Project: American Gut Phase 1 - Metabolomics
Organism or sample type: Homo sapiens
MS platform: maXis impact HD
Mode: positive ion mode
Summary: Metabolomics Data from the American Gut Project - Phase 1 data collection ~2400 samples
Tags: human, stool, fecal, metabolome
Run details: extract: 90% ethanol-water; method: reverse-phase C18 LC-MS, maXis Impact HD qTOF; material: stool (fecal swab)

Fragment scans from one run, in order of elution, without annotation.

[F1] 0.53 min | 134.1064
mz,intensity
81.0451,23
86.0952,367
87.0990,999
88.1045,24
123.0778,35
134.1064,39

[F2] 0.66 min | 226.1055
mz,intensity
99.9709,88
101.0544,88
108.0432,200
109.0282,65
109.0464,75
119.0659,49
123.0655,86
125.0798,49
126.0520,68
135.8668,57
136.9317,68
138.0895,60
161.9469,55
163.0746,68
164.0702,52
166.0544,57
179.0753,60
181.9083,86
183.0468,65
191.0040,57
196.0889,133
208.0994,140
210.0718,78
226.1077,999

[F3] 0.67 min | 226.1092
mz,intensity
87.0400,82
101.0624,118
108.0446,520
126.0512,203
127.0837,70
141.9554,67
161.9434,82
163.9371,58
165.0842,97
169.1347,64
171.9080,82
198.0700,51
203.0429,94
207.0806,48
208.0910,82
226.1079,999

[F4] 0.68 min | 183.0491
mz,intensity
87.0418,71
88.9336,68
97.9688,205
103.0378,330
113.9622,233
115.9710,74
118.9406,46
119.0675,142
126.0304,65
131.9717,54
141.9569,569
142.9607,168
147.0620,211
148.0330,68
155.0506,148
155.9775,60
159.9693,706
165.0735,492
166.0471,159
166.0787,85
183.0499,999

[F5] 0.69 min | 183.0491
mz,intensity
87.0439,73
89.0559,68
97.9677,252
104.0458,92
113.9608,108
119.0712,68
126.0265,75
126.9647,57
131.9715,122
135.0574,49
139.0703,52
141.9575,999
147.0651,181
155.0588,99
155.1374,73
159.9644,573
160.9703,57
165.0498,68
165.0734,207
166.0517,101
172.0409,61
177.9767,94
183.0489,811

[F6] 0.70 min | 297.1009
mz,intensity
80.0447,57
121.0715,53
122.0684,498
124.0478,60
124.1442,42
124.9878,82
132.1046,46
143.0694,79
147.0624,49
151.0399,86
152.0538,77
163.0971,55
165.0565,46
182.0753,42
182.9059,75
188.1187,42
189.0359,84
196.1315,73
206.1501,35
218.0826,84
220.8818,79
253.1001,71
256.9636,46
274.9572,49
280.0470,40
288.0899,55
297.1019,999

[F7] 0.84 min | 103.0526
mz,intensity
77.0378,134
103.0520,999

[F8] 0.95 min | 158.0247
mz,intensity
95.9708,38
99.0434,57
106.9906,272
111.9644,66
113.0287,50
113.0550,57
114.9550,38
125.0001,227
129.1000,47
133.9487,40
133.9784,78
140.0650,64
153.9563,40
158.0258,999

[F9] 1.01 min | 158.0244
mz,intensity
83.0832,75
106.9880,141
112.0185,50
112.0784,97
113.0259,47
113.0577,83
113.1033,72
116.9716,66
121.9713,83
122.9647,61
125.0024,119
135.9464,111
158.0243,999

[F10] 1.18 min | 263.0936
mz,intensity
130.0771,87
169.1196,74
190.9499,61
192.9473,66
197.9343,74
207.0585,93
220.9237,42
222.0691,130
229.1039,82
232.0807,109
233.0884,58
234.0546,56
245.0846,50
246.1440,53
252.9230,61
263.0951,999

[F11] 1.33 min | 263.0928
mz,intensity
161.1049,62
178.0305,43
199.0966,45
222.0676,59
231.0666,107
232.0742,74
233.0807,90
234.0748,49
263.0944,999

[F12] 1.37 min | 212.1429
mz,intensity
87.0430,30
89.0568,160
107.0468,37
133.0815,121
143.9941,55
163.0708,35
165.0898,37
177.1111,52
195.0625,32
195.1209,999
196.0967,35
196.1238,96

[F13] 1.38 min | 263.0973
mz,intensity
79.0326,635
85.0676,840
116.0261,704
132.0975,431
145.0977,522
147.0763,976
164.0717,409
177.9932,749
192.9344,999
195.0629,522
199.0985,409
200.0947,545
216.0945,431
218.9190,522
222.0662,818
227.0733,659
231.0830,386
233.0863,908
247.1011,613
259.1253,363

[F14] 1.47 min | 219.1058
mz,intensity
124.0354,144
155.9869,112
161.0913,104
194.9372,144
195.0177,160
195.9342,112
201.9230,80
217.0588,100
217.1036,976
219.1081,999

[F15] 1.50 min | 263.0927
mz,intensity
87.0222,44
147.0653,73
163.0476,39
185.0116,37
190.0369,71
191.0488,44
195.0067,43
198.0905,50
199.1007,44
200.1030,37
201.0670,44
205.0200,39
219.0315,37
222.0682,92
233.0849,57
246.0862,43
251.2778,55
255.9142,41
263.0950,999

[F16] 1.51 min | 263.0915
mz,intensity
84.0451,75
147.0732,34
149.0756,46
157.0845,33
162.0538,52
178.0265,34
179.0515,39
188.0855,52
192.0546,39
199.0905,70
215.0522,39
220.9389,46
222.0707,47
223.0652,34
232.0738,128
237.8716,33
238.9342,29
245.0879,39
263.0943,999

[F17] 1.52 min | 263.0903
mz,intensity
82.9448,508
151.0759,475
156.0834,409
163.0488,295
174.0867,721
177.0447,508
178.9936,393
179.0702,409
187.0688,475
194.9073,393
199.1005,999
200.1038,393
204.0535,409
211.0943,262
215.0501,295
231.0755,524
232.0761,868
233.0705,540
234.0871,491
244.1058,393
246.0666,262
248.0727,344

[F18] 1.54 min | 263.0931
mz,intensity
134.9990,31
147.0790,104
149.0811,75
150.0836,56
152.0272,40
165.0281,31
177.0406,35
178.0281,36
184.0480,54
187.1008,79
190.0374,40
192.0492,52
196.0715,35
199.0977,104
212.1073,54
214.1182,63
221.0274,36
222.0667,40
231.0643,75
232.0724,96
233.0770,35
263.0930,999

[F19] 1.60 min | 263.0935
mz,intensity
99.0405,29
120.0604,18
134.0694,24
142.9478,26
146.0686,27
149.0815,44
155.0481,29
160.0816,30
165.0323,26
173.0776,47
183.0053,20
189.0422,27
191.0494,108
192.0578,28
194.0504,48
195.0568,52
199.0979,44
200.1046,32
204.0594,25
216.0602,24
218.0536,25
222.0508,33
222.0794,51
232.0745,73
245.0793,27
263.0944,999

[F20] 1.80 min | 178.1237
mz,intensity
84.9408,83
91.0514,66
119.0472,208
126.9956,71
128.9435,42
131.8771,59
136.9511,54
160.0049,54
165.0778,49
178.1202,999

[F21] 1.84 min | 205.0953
mz,intensity
116.9768,91
118.0627,84
143.0770,46
144.0993,38
146.0584,317
147.0574,38
159.1011,40
161.0007,48
161.0717,35
164.0656,33
170.0559,125
171.1010,36
175.9986,66
188.0715,999
188.8204,33
189.0717,149

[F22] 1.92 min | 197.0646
mz,intensity
123.0421,72
133.0768,67
140.0406,219
170.0128,49
170.9165,62
172.9749,57
173.9792,67
179.0512,54
181.0662,62
182.0450,59
197.0663,999

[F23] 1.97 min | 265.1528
mz,intensity
86.0951,92
127.0344,74
131.0623,83
134.9969,65
165.1003,228
166.1006,50
191.0941,74
204.1191,113
205.9539,71
218.1190,89
220.9748,71
265.1515,999

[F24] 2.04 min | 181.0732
mz,intensity
91.0474,370
113.9631,370
123.0547,383
124.0486,999
131.9666,301
141.9544,438
142.0569,260
179.0481,739

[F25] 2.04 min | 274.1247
mz,intensity
87.0425,431
148.1060,603
153.0893,586
168.0623,379
171.0603,482
173.0740,999
182.0266,758
185.0346,362
206.9222,431
217.1150,431
231.0846,413
238.0843,534
261.1104,396
269.0323,534

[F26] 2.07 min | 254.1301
mz,intensity
87.0444,35
89.0584,380
103.0370,184
107.0682,23
119.0680,48
121.0840,100
131.0675,104
133.0835,384
134.0897,26
147.0628,57
151.0945,39
163.0945,41
177.1102,115
195.1194,44
207.1207,135
208.1213,33
235.1113,44
239.1471,999
239.1808,28

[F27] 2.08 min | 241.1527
mz,intensity
84.9648,94
87.0427,76
88.0448,41
89.0588,999
90.0599,239
108.0249,37
122.0632,41
133.0853,366
134.0883,163
134.8766,53
135.0795,108
141.0401,44
145.0541,39
151.0945,67
152.0954,115
175.0087,74
176.0759,48
178.1169,90
179.1228,85
182.0494,60
195.1217,157
196.1300,90
198.8986,51
225.0875,67
229.0602,87
239.1470,62
241.1542,39

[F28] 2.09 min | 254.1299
mz,intensity
87.0426,58
89.0585,377
103.0371,303
119.0685,26
121.0830,66
131.0687,81
133.0841,380
147.0664,29
151.0950,42
177.1114,79
195.1244,21
207.1200,154
235.1160,48
239.1471,999

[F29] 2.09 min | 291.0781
mz,intensity
84.0804,62
110.0460,48
114.0588,50
124.9919,62
132.0455,44
133.0205,42
169.1295,88
171.1279,46
173.0681,66
189.0396,52
189.1161,66
199.9902,34
200.0794,60
203.0668,50
205.0191,80
206.0234,48
207.0239,36
231.0847,122
233.0877,34
235.0860,54
242.1416,58
245.0662,42
247.0906,38
248.0760,60
249.0405,110
259.1105,64
267.8827,58
272.0485,42
273.0463,34
289.0871,999

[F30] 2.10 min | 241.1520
mz,intensity
89.0590,999
90.0627,539
91.0615,59
91.9123,23
116.0350,57
133.0840,629
134.0879,555
136.0917,30
151.0926,186
152.0960,180
155.1472,42
159.0772,33
159.9758,30
162.0863,36
163.1253,30
165.0838,35
170.0898,36
177.1124,286
178.1117,181
180.1157,35
186.1748,26
195.1255,39
196.1263,77
212.1339,45
219.1281,28
223.1067,36
226.1433,59
229.0504,35
239.1452,238
241.1517,207

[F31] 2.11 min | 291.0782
mz,intensity
83.0169,48
90.0536,36
118.9994,50
132.0965,52
143.0462,53
158.0595,53
158.0949,38
160.0471,43
166.0231,38
177.0516,52
189.0397,55
195.0532,38
195.1216,40
205.0094,36
208.0575,46
215.8310,62
219.0324,52
221.0657,45
244.0922,55
249.0405,84
255.1473,33
258.1031,59
265.0899,29
269.1086,59
278.0215,28
285.8408,52
289.0887,999
289.1461,28
291.0819,488

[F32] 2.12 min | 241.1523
mz,intensity
89.0583,999
90.0614,709
97.0981,42
107.0606,29
121.0739,42
133.0845,716
134.0882,363
135.0920,163
149.0629,58
151.0918,49
152.1016,45
153.0148,29
163.0249,42
177.1119,103
178.0905,38
178.1125,78
196.1211,53
204.0905,54
205.1600,33
218.8824,40
223.1185,65
225.1209,53
237.9476,62
239.1466,127

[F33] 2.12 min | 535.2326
mz,intensity
135.0800,32
157.0548,30
177.0764,30
208.0506,29
212.9938,27
229.0986,64
238.0683,21
246.1427,28
251.0143,28
256.0560,20
261.1292,257
262.1375,28
297.0901,999
298.0928,161
301.1125,23
323.2262,29
331.1274,27
350.0307,41
377.1240,23
383.1852,30
394.1988,25
395.1598,28
397.1683,28
409.1734,35
421.0538,26
455.2307,29
477.2822,25
533.2156,21
533.2503,22

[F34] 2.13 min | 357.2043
mz,intensity
85.0632,82
112.9883,74
115.0395,74
134.0555,77
140.0653,156
149.0110,85
166.0518,64
183.0914,64
191.0392,50
195.1350,58
196.1077,64
209.1024,74
209.1289,85
219.1091,66
230.0462,74
236.0213,66
239.0344,74
239.1412,45
240.1224,999
241.0753,85
242.1332,140
252.0830,74
259.9852,66
272.1273,48
285.0923,64
289.1074,74
292.1577,80
299.0859,50
313.0543,122
317.1635,56
329.8146,80
355.1170,87
355.2290,64

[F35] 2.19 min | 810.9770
mz,intensity
126.0579,155
127.0573,55
128.0750,133
138.0546,378
139.0523,57
141.0404,71
146.0786,93
147.0840,60
168.0675,217
170.0790,449
171.0791,110
186.0746,95
188.0899,999
204.0849,144
218.0625,163
230.1006,53
236.0792,69
282.0129,60
403.1437,99
421.1528,179
423.1576,66
427.1844,53
431.1219,75
494.1496,47
503.1226,62
526.5781,62
585.2718,62
599.2340,58
608.2249,482
609.2459,71
610.2388,46
617.2504,51
684.7786,60
700.7366,51
805.2983,58
810.9664,62

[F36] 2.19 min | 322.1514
mz,intensity
95.0494,37
99.0788,42
114.1302,23
122.0698,42
126.0899,76
131.0715,37
135.0758,29
136.0749,131
155.0889,42
164.0703,149
166.0863,54
171.1150,37
173.1022,26
181.0925,41
182.0808,140
183.0790,28
200.0988,25
205.0902,48
205.1306,50
210.1063,31
223.0953,39
251.0864,37
272.1725,48
280.1822,23
282.0880,38
285.1644,67
286.0689,41
302.1110,31
303.1392,999
304.1470,172
320.1357,57
322.1539,164

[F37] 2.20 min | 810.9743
mz,intensity
126.0503,69
128.0674,236
129.0735,58
138.0533,354
146.0780,83
168.0646,139
170.0515,49
170.0807,751
171.0802,40
179.1042,40
186.0741,130
188.0892,999
189.0920,46
200.0517,64
204.0851,141
205.0858,41
218.0635,281
241.1456,41
342.8742,41
387.1416,41
403.1473,87
405.1532,63
421.1444,152
422.1519,60
446.0499,54
515.1931,79
522.1188,44
582.2151,46
608.2333,306
608.7278,94
609.2307,154
703.6093,48
703.6950,44
710.4792,45
748.6644,45
795.3451,61

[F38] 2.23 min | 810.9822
mz,intensity
96.0418,67
102.9671,75
126.0536,226
128.0691,166
129.0735,61
138.0535,569
139.0564,61
140.0353,63
144.0624,89
168.0645,194
169.0654,113
170.0791,575
182.0399,208
188.0903,999
200.0520,137
204.0845,97
218.0700,163
229.0824,65
322.0392,69
370.1022,67
387.1391,137
403.1405,109
404.0910,71
404.1455,97
405.1471,204
421.1534,141
422.1448,65
450.1808,59
505.6817,73
531.2015,67
608.2308,192
609.2261,135
618.2603,83
622.0455,59
680.5864,109
810.9899,117

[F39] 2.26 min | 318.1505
mz,intensity
119.0814,103
121.0993,91
122.0408,107
127.0410,78
131.0812,100
145.0682,74
159.1144,94
162.8774,107
168.9902,107
170.0614,87
173.0949,97
175.0971,178
184.0689,87
192.1452,78
199.0695,71
200.1051,74
211.0770,107
217.1053,116
231.0799,155
245.1152,107
261.0169,120
263.1338,94
268.1050,107
272.0618,71
275.1093,194
284.1268,94
286.0928,78
287.1192,78
297.7912,81
300.1484,71
301.1702,107
303.1441,129
309.0746,71
316.1028,74
316.1470,239
318.1523,999

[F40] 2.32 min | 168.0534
mz,intensity
82.9779,39
83.0474,42
84.9580,27
89.0585,45
100.9907,39
117.0380,53
119.0003,29
123.0362,32
126.0406,121
133.0312,61
133.9793,38
135.0506,39
139.0507,273
146.0363,36
147.0381,36
148.0576,94
151.0946,39
155.0465,45
159.0299,50
163.0152,30
168.0537,999
